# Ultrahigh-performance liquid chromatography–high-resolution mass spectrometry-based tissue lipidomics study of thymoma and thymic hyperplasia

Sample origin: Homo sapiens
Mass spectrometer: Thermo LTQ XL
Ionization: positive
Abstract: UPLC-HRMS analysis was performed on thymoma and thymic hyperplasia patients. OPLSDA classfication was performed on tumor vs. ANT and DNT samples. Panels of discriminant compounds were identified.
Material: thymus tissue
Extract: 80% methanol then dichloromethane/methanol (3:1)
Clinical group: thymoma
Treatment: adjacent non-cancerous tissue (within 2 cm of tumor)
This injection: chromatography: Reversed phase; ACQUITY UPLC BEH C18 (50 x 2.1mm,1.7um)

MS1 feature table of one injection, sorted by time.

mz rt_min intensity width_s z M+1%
782.566 10.51 3.2e3 37 - -
732.551 10.53 6.5e3 16 - -
746.634 10.53 3.4e3 16 - -
196.816 10.55 6.3e3 11 - -
746.567 10.55 4.2e3 14 - -
194.117 10.56 5.4e3 57 - -
634.538 10.56 5.0e3 16 - -
586.538 10.58 4.6e3 15 - -
764.636 10.58 3.8e3 40 - -
102.128 10.62 6.5e3 10 - -
662.569 10.62 6.4e3 16 1 52
754.570 10.62 5.0e3 15 1 47
964.778 10.64 6.8e3 65 1 68
735.569 10.64 6.1e3 18 1 23
166.086 10.66 4.2e3 7 - -
796.618 10.67 3.8e4 18 1 41
784.583 10.69 3.0e4 13 1 46
660.553 10.69 8.9e3 14 1 43
158.117 10.69 4.5e3 28 - -
502.290 10.69 3.8e3 18 - -
612.554 10.71 2.1e4 17 1 35
734.567 10.71 1.2e4 20 - -
196.813 10.71 6.2e3 4 - -
480.306 10.71 4.4e3 17 - -
173.201 10.71 3.7e3 9 - -
822.633 10.71 3.2e3 21 1 58
584.522 10.73 1.0e4 14 1 37
688.584 10.73 1.0e4 18 1 40
122.096 10.73 7.2e3 62 - -
770.601 10.73 4.0e3 17 - -
810.597 10.73 3.9e3 15 1 46
688.200 10.73 3.9e3 18 - -
710.590 10.73 3.5e3 26 1 60
772.619 10.75 5.2e4 18 1 38
523.599 10.77 3.0e3 21 - -
196.816 10.78 6.0e3 14 - -
794.566 10.82 1.7e4 15 1 53
157.133 10.82 3.6e3 117 - -
524.537 10.82 3.3e3 13 - -
115.122 10.84 3.6e4 276 - -
